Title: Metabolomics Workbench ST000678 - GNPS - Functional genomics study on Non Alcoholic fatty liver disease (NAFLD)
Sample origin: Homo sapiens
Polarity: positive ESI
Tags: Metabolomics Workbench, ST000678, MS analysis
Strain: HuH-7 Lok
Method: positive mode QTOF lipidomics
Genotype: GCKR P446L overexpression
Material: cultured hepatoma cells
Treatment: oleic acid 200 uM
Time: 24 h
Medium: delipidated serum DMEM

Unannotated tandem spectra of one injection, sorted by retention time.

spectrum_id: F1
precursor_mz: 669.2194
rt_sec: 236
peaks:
669.2208=100  59.0627=13  279.0921=4  413.2588=3
279.1158=2  667.0612=1  652.3593=1  279.1830=1
END

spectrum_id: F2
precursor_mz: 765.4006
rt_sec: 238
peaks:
748.3724=100  542.2041=26  765.3981=24
END

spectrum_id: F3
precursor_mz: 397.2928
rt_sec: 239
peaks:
397.2933=100  173.0425=18  285.1692=16  155.0305=9
352.3537=2  109.0997=2  338.3435=2  119.0840=2
336.9860=1  379.3069=1
END

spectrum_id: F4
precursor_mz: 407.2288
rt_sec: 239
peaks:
407.2255=100  182.9760=69  136.9718=49  164.9660=43
295.1026=30  391.2815=27  71.0855=12  129.1011=8
149.0195=8  323.2034=5
END

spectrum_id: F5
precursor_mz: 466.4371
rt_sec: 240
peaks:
425.3584=100  74.0987=59  59.0625=33  75.1001=25
149.0206=19  436.3559=18  449.3532=15  76.0763=12
233.1976=12  431.3786=10
END

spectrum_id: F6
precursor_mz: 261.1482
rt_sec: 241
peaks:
149.0214=100  98.9739=91  140.0001=48  159.9963=43
158.9938=39  219.0591=30  159.0381=26  141.0352=24
159.0301=17  99.9691=14
END

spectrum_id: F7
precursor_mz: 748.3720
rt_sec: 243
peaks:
184.0729=100  748.3746=77  730.5290=13  542.2129=8
730.5638=5  413.2659=4
END

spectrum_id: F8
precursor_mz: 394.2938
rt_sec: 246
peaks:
394.2937=100  151.0276=81  150.0259=69  149.0225=54
152.0312=31  169.0367=15  282.1681=10  281.1649=9
168.0368=9  167.0327=5
END

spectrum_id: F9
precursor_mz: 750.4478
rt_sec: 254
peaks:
750.4411=100  184.0733=3  413.2669=3  532.2799=2
732.5406=2  543.2067=2  544.2013=2  314.1095=2
185.0762=1  379.1778=1
END

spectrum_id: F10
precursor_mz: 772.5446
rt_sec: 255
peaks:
772.5472=100  184.0726=11  754.5359=6  414.2656=1
631.4799=1  755.5982=1
END

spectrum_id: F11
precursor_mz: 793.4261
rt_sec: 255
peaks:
748.3707=100  793.4217=53  735.6309=28  184.0747=14
378.1856=7  542.2181=6  515.2567=6  748.3245=5
59.0619=5  734.4556=5
END

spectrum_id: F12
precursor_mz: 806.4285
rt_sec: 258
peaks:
806.4313=100  415.2704=13  414.2718=12  665.5138=8
413.2695=6  748.3738=6  748.5436=4  771.4971=4
416.2687=3  771.5282=3
END

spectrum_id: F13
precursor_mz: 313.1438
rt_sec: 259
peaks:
149.0234=100  91.0553=66  313.1458=52  205.0856=25
295.2029=8  239.0714=5  296.1954=5
END

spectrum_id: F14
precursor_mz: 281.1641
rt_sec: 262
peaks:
151.0279=100  150.0261=88  149.0239=54  281.1647=24
207.0918=19  206.0890=9
END

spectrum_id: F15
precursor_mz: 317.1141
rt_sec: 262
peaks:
317.1140=100  256.9661=30  128.9506=6  300.2596=4
256.8715=4  238.8827=3  84.0834=2
END

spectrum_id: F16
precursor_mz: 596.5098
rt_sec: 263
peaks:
596.5065=100  579.4913=22  561.4734=9  578.4769=8
317.1162=6  413.2547=6  579.4703=5  385.3676=5
327.2097=3  535.4390=3
END

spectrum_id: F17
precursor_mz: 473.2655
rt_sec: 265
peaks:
473.2664=100  413.2683=40  59.0638=12  414.2742=3
414.2544=2  456.3063=2  415.2567=2  88.1112=2
301.1359=2  410.8964=2
END

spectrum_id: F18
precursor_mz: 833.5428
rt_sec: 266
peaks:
833.5361=100  760.4489=28  598.3474=15  704.3828=11
816.5115=10  219.1733=8  580.3358=3  163.1105=2
542.2813=2
END

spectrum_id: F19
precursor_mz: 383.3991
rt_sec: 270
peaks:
383.4023=100  301.1407=83  338.3389=14  81.0716=4
157.0997=4  365.3310=4
END

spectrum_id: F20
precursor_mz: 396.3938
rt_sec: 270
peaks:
59.0634=100  396.3949=91  338.3439=25
END

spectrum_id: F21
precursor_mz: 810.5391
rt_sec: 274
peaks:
810.5369=100  311.2560=87  385.2725=72  793.4985=44
775.4916=8  621.4861=4
END

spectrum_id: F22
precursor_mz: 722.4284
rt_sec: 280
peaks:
722.4266=100  621.3089=33  102.1281=24  509.1830=2
565.2444=2
END

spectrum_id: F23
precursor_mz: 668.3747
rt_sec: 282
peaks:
668.3728=100  627.3141=68  623.3153=63  622.3168=11
645.3262=4  511.1868=4
END

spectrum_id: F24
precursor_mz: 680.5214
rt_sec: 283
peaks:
621.3072=100  59.0630=36  680.5239=21  509.1842=19
565.2463=18  184.0725=15  622.3121=5  678.1931=4
335.1756=4  453.1210=4
END

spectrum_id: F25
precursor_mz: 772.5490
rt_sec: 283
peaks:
772.5459=100  754.5351=14  184.0728=10  713.4792=3
589.4845=2  621.3212=1  770.0746=1
END

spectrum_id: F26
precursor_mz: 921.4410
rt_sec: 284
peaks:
643.2905=100  921.4435=65  301.1409=15
END

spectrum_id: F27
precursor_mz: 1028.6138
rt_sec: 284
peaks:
621.3096=100  638.3359=51  1028.6038=21  565.2474=8
END

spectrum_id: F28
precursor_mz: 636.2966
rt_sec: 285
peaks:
619.2845=100  621.3159=95  184.0716=89  495.4431=60
495.4182=52  565.2558=18  509.2058=17  521.4628=11
495.4722=11
END

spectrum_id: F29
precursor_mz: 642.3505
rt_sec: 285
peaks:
625.3184=100  642.3453=24  569.2519=11  513.1964=9
624.3139=8  512.1900=5  568.2563=4
END

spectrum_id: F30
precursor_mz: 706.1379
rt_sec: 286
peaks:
373.1028=100  433.0934=78  357.0627=66  283.0438=62
445.1140=60  86.0727=48  431.0807=47  375.0907=45
449.1108=45  372.1095=44
END

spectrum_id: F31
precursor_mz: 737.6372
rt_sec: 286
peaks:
737.6358=100  336.3279=28  352.3177=12  214.1817=8
368.3121=8  184.0717=8  350.3080=7  319.2994=7
117.1017=6  496.4335=6
END

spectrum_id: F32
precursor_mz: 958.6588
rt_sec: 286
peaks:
621.3099=100  338.3421=57  565.2495=10  509.1808=8
END

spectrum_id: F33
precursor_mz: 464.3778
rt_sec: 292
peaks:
464.3750=100  74.0981=25  419.3170=21  447.3968=18
423.3848=8  411.3609=5  447.3256=5  429.3722=3
149.0232=3  417.3117=3
END

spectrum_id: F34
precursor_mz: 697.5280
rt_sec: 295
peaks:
697.5180=100  638.4509=23  514.4456=12  637.2988=2
492.4702=2  59.0636=1
END

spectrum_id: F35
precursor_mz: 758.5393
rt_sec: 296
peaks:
758.5329=100  617.5118=25  599.5032=14  740.5217=7
184.0734=3  311.2607=2  363.2883=2  329.2685=1
339.2875=1  573.4725=1
END

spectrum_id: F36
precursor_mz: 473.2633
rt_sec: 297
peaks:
473.2692=100  413.2612=23  59.0624=10  417.1816=7
456.4120=4  88.1106=3  414.2939=2
END

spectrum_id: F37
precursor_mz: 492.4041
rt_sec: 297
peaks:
492.4045=100  102.1273=64  411.0997=5  475.3070=5
391.2794=4  60.0854=4  59.0615=3  475.2617=3
457.2326=3  369.0039=3
END

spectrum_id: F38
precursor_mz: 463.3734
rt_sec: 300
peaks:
463.3752=100  445.3727=17  301.1354=10  184.0759=3
181.0836=3  427.3611=2  427.3874=2  177.0860=2
59.0639=2  278.1260=2
END

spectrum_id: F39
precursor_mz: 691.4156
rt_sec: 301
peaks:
413.2669=100  691.4202=34  301.1411=34  184.0728=32
685.5123=7  185.0763=6
END

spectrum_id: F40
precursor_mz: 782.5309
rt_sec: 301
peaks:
782.5305=100  641.5085=13  697.5204=10  597.4915=5
764.5342=4  184.0724=3  638.4573=2  724.4880=2
514.4584=2  617.4111=2
END

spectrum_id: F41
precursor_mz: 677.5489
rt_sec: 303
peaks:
677.5476=100  184.0732=45  185.0761=17  186.0775=8
659.5372=2
END

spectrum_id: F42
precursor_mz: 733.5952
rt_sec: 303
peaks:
675.5417=100  733.5898=24  184.0724=23
END

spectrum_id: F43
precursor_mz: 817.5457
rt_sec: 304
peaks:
817.5428=100  688.3934=44  744.4581=21  219.1733=18
800.5159=12  632.3218=11  526.2878=10  470.2300=9
364.1846=6  576.2623=5
END

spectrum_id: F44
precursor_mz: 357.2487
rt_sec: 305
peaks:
340.3585=100  357.2462=92  348.2416=34  162.9473=28
236.2372=12  264.2749=7  222.0186=7  266.1678=5
END

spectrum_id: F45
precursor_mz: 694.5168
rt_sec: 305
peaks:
694.5161=100  579.5377=11  492.4794=6  474.4586=5
184.0717=3  664.9888=3  654.4140=2  664.9606=2
280.2625=2  448.7832=1
END

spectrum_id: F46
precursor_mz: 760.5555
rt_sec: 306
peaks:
702.5058=100  760.5570=58  184.0726=18  601.5228=4
END

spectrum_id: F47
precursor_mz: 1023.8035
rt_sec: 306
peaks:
675.5428=100  697.5252=74  1023.8127=63  675.5173=21
514.4613=19  184.0684=12  519.4930=10  638.4471=10
725.4714=7  698.5184=7
END

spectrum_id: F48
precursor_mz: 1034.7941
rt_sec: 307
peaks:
697.5199=100  1034.7825=71  638.4457=19  698.5129=6
514.4532=5
END

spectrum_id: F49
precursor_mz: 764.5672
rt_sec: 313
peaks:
764.5701=100  339.2887=47  311.2570=41  747.5161=24
184.0731=10  706.5254=9  729.5079=6  313.2749=2
575.5035=2  510.3552=2
END

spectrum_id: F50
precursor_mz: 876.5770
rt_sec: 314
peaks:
876.5776=100  599.5042=60  577.5211=14  859.5405=12
603.5368=7  818.5972=5  818.6295=5  339.2854=3
385.2775=3  858.6085=3
END

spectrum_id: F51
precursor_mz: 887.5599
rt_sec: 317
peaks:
887.5582=100  829.5950=27  704.5333=24  829.5524=13
699.5229=13  723.5336=13  810.4875=9  184.0726=8
870.5045=3  870.5545=3
END

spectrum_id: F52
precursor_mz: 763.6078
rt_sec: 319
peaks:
705.5255=100  184.0727=13  704.5172=9
END

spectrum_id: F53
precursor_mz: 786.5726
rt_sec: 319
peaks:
728.5198=100  786.5656=83  184.0724=16  645.5430=10
END

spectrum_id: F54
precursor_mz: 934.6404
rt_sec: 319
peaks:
934.6337=100  749.4227=23  637.2994=13  693.3663=11
527.2990=10  805.4988=8  471.2357=7  583.3638=7
861.5384=6  639.4330=5
END

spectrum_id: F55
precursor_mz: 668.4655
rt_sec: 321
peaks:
668.4594=100  361.2726=31  651.3796=17  595.3184=11
308.1969=11  527.4492=9  539.2495=4  253.1188=2
159.0773=2  484.2776=2
END

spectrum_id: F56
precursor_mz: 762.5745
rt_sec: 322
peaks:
704.5210=100  762.5746=28  184.0728=14
END

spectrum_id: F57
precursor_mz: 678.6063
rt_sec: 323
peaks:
184.0733=100  185.0762=29
END

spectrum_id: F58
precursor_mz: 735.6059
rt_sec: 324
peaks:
677.5576=100  550.4883=41  184.0728=23  549.4849=5
END

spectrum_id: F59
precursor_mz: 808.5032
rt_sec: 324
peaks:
623.5003=100  726.5044=40  184.0731=10  750.5499=6
678.4712=5  667.4314=5  667.5246=4  543.4371=4
END

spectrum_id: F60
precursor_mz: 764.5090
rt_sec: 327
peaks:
575.5024=100  706.5247=97  764.5006=21  184.0724=15
705.5233=12  747.5200=11  623.5110=6
END
